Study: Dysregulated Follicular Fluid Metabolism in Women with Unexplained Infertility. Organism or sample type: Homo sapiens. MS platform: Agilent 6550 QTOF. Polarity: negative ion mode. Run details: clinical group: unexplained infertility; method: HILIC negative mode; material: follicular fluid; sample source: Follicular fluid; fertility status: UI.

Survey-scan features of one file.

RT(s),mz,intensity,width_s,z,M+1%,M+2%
367,939.0339,7.7e2,25,1,95,101
367,848.0204,7.5e2,23,-,-,-
367,913.0412,7.5e2,25,-,-,-
367,822.0402,7.2e2,22,-,-,-
367,902.0364,7.2e2,43,-,-,-
367,860.0231,7.0e2,24,-,-,-
367,777.0251,6.9e2,34,-,-,-
367,693.0161,6.9e2,33,-,-,-
367,717.0264,6.9e2,16,-,-,-
367,882.0390,6.9e2,20,-,-,-
367,755.0145,6.8e2,35,-,-,-
367,757.0049,6.8e2,25,-,-,-
367,900.0244,6.7e2,24,-,-,-
367,938.0436,6.6e2,26,-,-,-
367,836.0317,6.6e2,13,-,-,-
367,782.0361,6.6e2,17,-,-,-
367,745.0217,6.5e2,49,-,-,-
367,850.0276,6.4e2,23,-,-,-
367,792.5243,6.3e2,66,2,127,-
367,890.0290,6.3e2,54,-,-,-
367,894.0349,6.0e2,36,-,-,-
367,701.0341,6.0e2,25,-,-,-
367,735.0306,5.9e2,29,-,-,-
367,611.0212,5.8e2,14,-,-,-
367,613.0231,5.7e2,17,-,-,-
367,685.0182,5.7e2,25,-,-,-
372,205.0492,1.2e3,21,-,-,-
372,953.0336,1.0e3,60,1,67,84
372,187.0386,1.0e3,21,-,-,-
372,925.0282,9.3e2,46,1,85,-
372,920.0420,9.1e2,22,-,-,-
372,908.0437,9.1e2,20,-,-,-
372,825.0311,9.0e2,18,-,-,-
372,841.0447,8.9e2,30,-,-,-
372,807.0256,8.9e2,52,-,-,-
372,877.0350,8.7e2,32,1,89,107
372,892.0243,8.6e2,23,-,-,-
372,931.0405,8.6e2,70,1,72,-
372,884.0375,8.5e2,25,-,-,-
372,885.0357,8.5e2,37,-,-,-
372,967.0325,8.4e2,55,1,80,-
372,863.0273,8.4e2,29,-,-,-
372,936.0419,8.3e2,29,-,-,-
372,723.0184,8.2e2,42,-,-,-
372,791.0260,8.0e2,50,-,-,-
372,887.0289,8.0e2,94,-,-,-
372,765.0268,7.8e2,24,-,-,-
372,886.0414,7.8e2,22,-,-,-
372,866.0351,7.8e2,20,-,-,-
372,820.0335,7.6e2,22,-,-,-
372,699.0123,7.5e2,22,-,-,-
372,980.0346,7.5e2,23,-,-,-
372,812.0316,7.3e2,29,-,-,-
372,775.0298,7.2e2,13,-,-,-
372,857.0337,7.2e2,46,-,-,-
372,868.0399,7.2e2,20,-,-,-
372,809.0272,7.2e2,79,-,-,-
372,860.0382,7.2e2,21,-,-,-
372,789.0251,7.0e2,32,-,-,-
372,913.0305,7.0e2,56,-,-,-
372,916.0333,7.0e2,46,-,-,-
372,966.0309,6.8e2,14,-,-,-
372,814.0265,6.8e2,30,-,-,-
372,834.0227,6.7e2,30,-,-,-
372,811.0178,6.6e2,28,-,-,-
372,727.0188,6.6e2,38,-,-,-
372,764.0402,6.6e2,13,-,-,-
372,998.0434,6.5e2,18,-,-,-
372,713.0284,6.5e2,44,-,-,-
372,810.0309,6.4e2,23,-,-,-
372,719.0211,6.2e2,42,-,-,-
372,705.0251,6.0e2,32,-,-,-
372,661.0160,6.0e2,16,-,-,-
372,750.0221,5.8e2,28,-,-,-
373,233.0436,2.1e3,21,-,-,-
373,961.0425,9.7e2,22,-,-,-
373,909.0385,9.4e2,30,1,79,80
373,770.0266,8.9e2,22,1,77,-
373,958.0423,8.7e2,37,-,-,-
373,951.0382,8.5e2,49,-,-,-
373,887.0431,8.4e2,15,-,-,-
373,935.0315,8.2e2,56,-,-,-
373,751.0219,8.1e2,55,1,71,-
373,875.0272,8.0e2,54,-,-,-
373,891.0336,7.9e2,44,-,-,-
373,963.0390,7.9e2,46,-,-,-
373,870.0317,7.7e2,28,-,-,-
373,835.0230,7.4e2,24,-,-,-
373,800.0243,7.4e2,12,-,-,-
373,833.0319,7.4e2,14,-,-,-
373,799.0286,7.2e2,29,-,-,-
373,721.0185,6.7e2,46,-,-,-
373,787.0215,6.6e2,30,-,-,-
373,749.0212,6.6e2,58,-,-,-
373,795.0244,6.3e2,41,-,-,-
373,720.0313,5.7e2,22,-,-,-
373,737.5272,5.4e2,26,-,-,-
375,328.1024,2.4e3,6,-,-,-
375,201.0543,2.0e3,14,-,-,-
375,129.0337,1.0e3,10,-,-,-
375,856.0253,7.3e2,32,-,-,-
375,143.0313,7.1e2,18,-,-,-
378,119.0320,2.3e3,23,-,-,-
378,123.8992,1.8e3,88,-,-,-
378,136.0378,1.6e3,11,-,-,-
378,307.0803,1.5e3,23,-,-,-
378,101.0217,1.5e3,16,-,-,-
378,441.2976,8.3e2,10,-,-,-
378,867.0298,8.2e2,64,-,-,-
378,969.0379,5.6e2,18,-,-,-
381,286.1159,1.9e3,12,-,-,-
381,319.0865,1.8e3,9,-,-,-
381,145.0583,9.6e2,24,-,-,-
381,431.1679,9.3e2,12,-,-,-
381,106.9781,8.0e2,20,-,-,-
381,184.0562,7.7e2,9,-,-,-
381,457.1824,6.6e2,9,-,-,-
381,953.0490,5.6e2,14,-,-,-
383,114.0535,2.9e3,17,-,-,-
383,388.1256,2.5e3,15,-,-,-
383,547.1620,2.4e3,14,-,-,-
383,161.0424,2.0e3,26,-,-,-
383,769.0261,6.6e2,28,-,-,-
384,804.5640,6.2e2,46,-,-,-
384,234.0581,5.7e2,9,-,-,-
387,319.0019,1.4e3,12,-,-,-
387,381.0803,9.5e2,8,-,-,-
387,330.0538,9.1e2,10,-,-,-
387,334.1394,8.0e2,46,-,-,-
387,373.8966,7.9e2,48,-,-,-
387,351.0910,6.2e2,33,-,-,-
389,138.0174,1.2e3,76,-,-,-
389,192.0832,1.0e3,20,-,-,-
389,333.0919,1.0e3,11,-,-,-
389,163.0010,7.6e2,51,-,-,-
389,275.0497,7.2e2,11,-,-,-
389,811.0309,5.8e2,20,-,-,-
389,923.0250,5.7e2,35,-,-,-
389,737.0154,5.1e2,25,-,-,-
392,153.8653,2.1e3,53,-,-,-
392,320.0876,1.3e3,18,-,-,-
392,236.9853,1.2e3,20,-,-,-
392,126.0252,1.0e3,42,-,-,-
392,188.0524,9.2e2,18,-,-,-
392,861.5396,8.1e2,53,-,-,-
392,485.1095,8.0e2,24,-,-,-
392,129.0162,7.7e2,63,-,-,-
392,170.9911,7.3e2,44,-,-,-
392,858.6678,6.3e2,51,1,80,-
393,282.0362,2.6e3,56,-,-,-
393,190.0113,2.6e3,28,-,-,-
393,127.0006,2.4e3,42,-,-,-
393,169.8308,1.8e3,44,-,-,-
393,296.0685,1.8e3,32,-,-,-
393,146.0218,1.8e3,55,-,-,-
393,329.1551,1.6e3,24,-,-,-
393,243.1198,1.6e3,32,-,-,-
393,303.0491,1.2e3,23,-,-,-
393,327.1409,1.0e3,21,-,-,-
393,577.3500,9.3e2,42,-,-,-
393,163.0208,6.4e2,16,-,-,-
393,847.6350,6.2e2,51,-,-,-
393,993.0411,5.8e2,48,-,-,-
393,354.1429,5.8e2,28,-,-,-
393,471.2700,5.6e2,23,-,-,-
393,473.0695,5.4e2,16,-,-,-
393,337.9212,5.3e2,18,-,-,-
393,748.5553,5.1e2,24,-,-,-
393,699.0180,5.1e2,16,-,-,-
396,115.9179,1.7e3,158,-,-,-
396,549.3198,8.3e2,42,-,-,-
396,395.0965,7.1e2,18,-,-,-
396,349.1867,6.4e2,23,-,-,-
396,661.3237,6.0e2,20,-,-,-
396,543.2629,5.7e2,18,-,-,-
396,420.2229,5.6e2,24,-,-,-
396,859.0259,5.5e2,21,-,-,-
396,893.0198,5.0e2,17,-,-,-
396,957.0300,4.7e2,10,-,-,-
398,402.1382,1.1e3,53,-,-,-
398,545.2445,1.1e3,26,-,-,-
398,474.2075,1.0e3,14,-,-,-
398,885.5404,1.0e3,72,-,-,-
398,291.0420,9.0e2,29,-,-,-
398,392.1426,8.5e2,13,-,-,-
398,110.0288,8.2e2,44,-,-,-
398,375.0649,7.7e2,12,-,-,-
398,755.0133,7.1e2,16,-,-,-
398,149.9916,6.7e2,28,-,-,-
398,559.2603,6.6e2,10,-,-,-
398,473.1743,6.2e2,35,-,-,-
398,909.0191,6.0e2,13,-,-,-
398,819.0313,5.9e2,15,-,-,-
398,815.0143,5.8e2,25,-,-,-
398,895.0160,5.5e2,15,-,-,-
398,491.2587,5.5e2,26,-,-,-
398,433.1684,5.4e2,9,-,-,-
398,771.0221,5.2e2,28,-,-,-
398,775.0291,5.1e2,16,-,-,-
398,765.0112,4.6e2,24,-,-,-
398,972.0393,4.5e2,22,-,-,-
398,593.1208,4.4e2,29,-,-,-
399,459.1604,1.8e3,28,-,-,-
399,243.0467,1.6e3,50,-,-,-
399,413.1053,1.3e3,38,-,-,-
399,573.4886,1.3e3,44,-,-,-
399,205.0311,1.1e3,122,-,-,-
399,530.2004,9.8e2,38,-,-,-
399,371.9009,7.7e2,44,-,-,-
399,305.0255,7.2e2,39,-,-,-
399,789.0208,5.9e2,31,-,-,-
399,371.0993,5.8e2,19,-,-,-
399,829.0175,5.5e2,28,-,-,-
399,805.0085,5.4e2,18,-,-,-
399,959.0313,5.2e2,25,-,-,-
399,913.0348,5.0e2,15,-,-,-
399,997.0251,5.0e2,15,-,-,-
399,488.1587,4.9e2,25,-,-,-
403,170.0147,2.4e3,50,-,-,-
403,275.0485,1.5e3,21,-,-,-
403,146.0793,1.4e3,10,-,-,-
403,195.0419,1.2e3,29,-,-,-
403,357.0841,9.4e2,45,-,-,-
403,256.0556,6.5e2,39,-,-,-
403,116.9936,5.2e2,21,-,-,-
405,254.0415,2.1e3,54,-,-,-
405,234.0005,1.3e3,54,-,-,-
405,201.7984,1.3e3,47,-,-,-
405,186.0737,1.2e3,48,-,-,-
405,399.0328,1.2e3,18,-,-,-
405,361.0879,1.1e3,17,-,-,-
405,421.0907,1.0e3,20,-,-,-
405,497.2450,9.6e2,35,-,-,-
405,255.2288,8.4e2,51,-,-,-
405,499.2364,7.8e2,42,-,-,-
405,241.1050,7.5e2,18,-,-,-
405,442.0692,6.1e2,32,-,-,-
405,332.0640,6.0e2,17,-,-,-
405,219.0452,5.5e2,38,-,-,-
405,735.0243,4.6e2,16,-,-,-
408,571.4908,2.7e3,50,-,-,-
408,162.0165,2.7e3,205,-,-,-
408,202.1052,2.5e3,14,-,-,-
408,599.5213,2.3e3,50,-,-,-
408,319.0768,2.3e3,8,-,-,-
408,201.1210,2.2e3,8,-,-,-
408,258.9170,1.4e3,32,-,-,-
408,259.8118,1.3e3,50,-,-,-
408,171.8279,1.2e3,47,-,-,-
408,116.9254,1.1e3,157,-,-,-
408,397.2241,1.1e3,44,-,-,-
408,328.1132,1.0e3,14,-,-,-
408,369.0249,1.0e3,18,-,-,-
408,134.0441,1.0e3,42,-,-,-
408,223.8357,9.6e2,42,-,-,-
408,203.0518,9.0e2,24,-,-,-
408,359.0636,8.6e2,18,-,-,-
408,353.0706,8.3e2,22,-,-,-
408,469.2142,8.2e2,39,-,-,-
408,634.0633,7.8e2,38,-,-,-
408,144.0423,7.7e2,42,-,-,-
408,340.2035,7.3e2,42,-,-,-
408,391.0977,7.1e2,34,-,-,-
408,635.0528,6.6e2,16,-,-,-
408,873.0282,6.1e2,35,-,-,-
408,617.2929,5.9e2,24,-,-,-
408,283.2594,5.9e2,39,-,-,-
408,828.1165,5.7e2,38,-,-,-
408,297.0659,5.2e2,16,-,-,-
408,727.0211,5.0e2,18,-,-,-
408,933.0363,4.9e2,21,-,-,-
410,136.8600,2.8e3,50,-,-,-
410,297.0228,1.2e3,48,-,-,-
410,193.8119,7.2e2,38,-,-,-
410,283.0351,7.2e2,23,-,-,-
410,473.2787,6.6e2,21,-,-,-
410,518.0579,6.4e2,32,-,-,-
410,210.9700,6.2e2,24,-,-,-
410,299.0159,6.0e2,18,-,-,-
410,862.5421,5.8e2,17,-,-,-
410,979.0325,5.6e2,32,-,-,-
410,991.0551,5.5e2,35,-,-,-
410,194.9019,5.5e2,24,-,-,-
410,889.0269,5.3e2,30,-,-,-
410,951.0286,4.9e2,25,-,-,-
411,152.0322,1.7e3,48,-,-,-
411,167.8332,1.5e3,44,-,-,-
411,348.0834,9.8e2,39,-,-,-
411,417.1221,9.2e2,35,-,-,-
411,401.0719,7.0e2,38,-,-,-
411,689.0149,5.7e2,23,-,-,-
411,831.0229,5.6e2,18,-,-,-
411,473.2707,5.4e2,14,-,-,-
411,949.0197,5.2e2,19,-,-,-
411,939.0217,5.2e2,16,-,-,-
411,757.0164,5.0e2,20,-,-,-
411,587.2983,4.8e2,23,-,-,-
411,717.0185,4.3e2,32,-,-,-
414,202.0511,1.1e3,45,-,-,-
414,183.0259,8.0e2,48,-,-,-
414,229.1136,5.6e2,26,-,-,-
414,739.0244,5.4e2,15,-,-,-
414,967.0424,4.9e2,25,-,-,-
414,915.0354,4.6e2,18,-,-,-
415,155.8624,1.8e3,50,-,-,-
415,187.1045,1.7e3,11,-,-,-
415,329.0881,1.3e3,48,-,-,-
415,572.4933,1.2e3,53,-,-,-
415,108.0189,6.6e2,42,-,-,-
415,765.0292,6.3e2,29,-,-,-
415,154.9445,5.5e2,27,-,-,-
415,929.0384,5.5e2,28,-,-,-
415,635.0424,5.2e2,17,-,-,-
415,829.0367,4.3e2,11,-,-,-
417,311.1642,2.3e3,51,1,22,-
417,359.0982,1.7e3,41,-,-,-
417,365.2409,1.1e3,41,-,-,-
417,327.0195,1.1e3,20,-,-,-
417,232.0603,9.6e2,43,-,-,-
417,423.0846,9.4e2,47,-,-,-
417,487.0579,9.0e2,61,-,-,-
417,463.0823,8.9e2,48,-,-,-
417,147.0264,8.2e2,167,-,-,-
417,326.1206,7.6e2,18,-,-,-
417,290.0596,7.6e2,25,-,-,-
417,731.0209,6.8e2,17,-,-,-
417,124.0139,6.5e2,14,-,-,-
417,800.0343,6.3e2,16,-,-,-
417,833.0281,5.7e2,20,-,-,-
417,983.0331,5.6e2,53,-,-,-
417,861.0238,5.4e2,21,-,-,-
417,367.2395,5.3e2,17,-,-,-
417,909.0292,5.0e2,25,-,-,-
417,955.0440,4.8e2,11,-,-,-
419,309.1691,1.9e3,48,-,-,-
419,253.0164,1.6e3,73,-,-,-
419,441.0964,1.5e3,25,-,-,-
419,291.0969,1.5e3,45,-,-,-
419,389.1117,1.3e3,41,-,-,-
419,165.0168,1.3e3,53,-,-,-
419,601.5221,1.0e3,44,1,41,-
419,400.1237,9.7e2,41,-,-,-
419,173.0423,8.2e2,60,-,-,-
419,443.0938,7.6e2,18,-,-,-
419,430.1351,7.5e2,39,-,-,-
419,367.0825,7.3e2,31,-,-,-
419,855.0180,5.8e2,25,-,-,-
419,865.0179,5.3e2,18,-,-,-
419,919.0359,5.2e2,17,-,-,-
419,305.0604,5.0e2,12,-,-,-
419,853.0312,5.0e2,7,-,-,-
419,791.0349,5.0e2,17,-,-,-
419,963.0352,4.7e2,18,-,-,-
419,859.0136,4.4e2,11,-,-,-
421,325.0136,2.8e3,30,-,-,-
421,387.1092,2.5e3,10,-,-,-
421,376.0965,1.5e3,28,-,-,-
421,418.1163,1.4e3,41,-,-,-
421,495.0605,7.9e2,41,-,-,-
421,414.1407,7.8e2,33,-,-,-
421,184.8734,6.6e2,39,-,-,-
421,815.0273,6.3e2,18,-,-,-
421,875.0255,5.9e2,21,-,-,-
421,326.1825,5.6e2,38,-,-,-
421,287.0687,5.5e2,23,-,-,-
421,149.9917,5.5e2,14,-,-,-
421,279.0690,5.0e2,14,-,-,-
421,421.0911,5.0e2,14,-,-,-
422,179.0521,2.9e3,11,-,-,-
422,276.0450,2.3e3,42,-,-,-
422,128.0072,2.2e3,55,-,-,-
422,288.0630,1.8e3,38,-,-,-
422,600.5247,1.1e3,44,-,-,-
422,362.1331,1.0e3,56,-,-,-
422,447.0860,1.0e3,47,-,-,-
422,319.0855,9.6e2,14,-,-,-
422,164.0684,7.6e2,25,-,-,-
422,250.0710,5.9e2,35,-,-,-
422,461.1565,5.8e2,28,-,-,-
422,419.0727,5.8e2,30,-,-,-
422,903.0308,5.7e2,44,-,-,-
422,404.1385,5.6e2,20,-,-,-
422,221.0631,5.4e2,21,-,-,-
422,433.1647,5.0e2,10,-,-,-
422,945.0354,4.9e2,17,-,-,-
425,331.1038,1.5e3,38,-,-,-
425,154.0188,1.4e3,56,-,-,-
425,304.0571,1.1e3,48,-,-,-
425,137.0281,1.1e3,16,-,-,-
425,227.0993,9.7e2,42,-,-,-
425,617.0537,7.7e2,69,-,-,-
425,371.1017,7.7e2,14,-,-,-
425,316.0566,7.5e2,26,-,-,-
425,515.0510,7.1e2,17,-,-,-
425,433.0643,6.3e2,21,-,-,-
425,479.0656,6.2e2,14,-,-,-
425,991.0290,5.5e2,17,-,-,-
425,833.0102,5.3e2,12,-,-,-
425,735.0106,4.9e2,10,-,-,-
425,711.0154,4.5e2,20,-,-,-
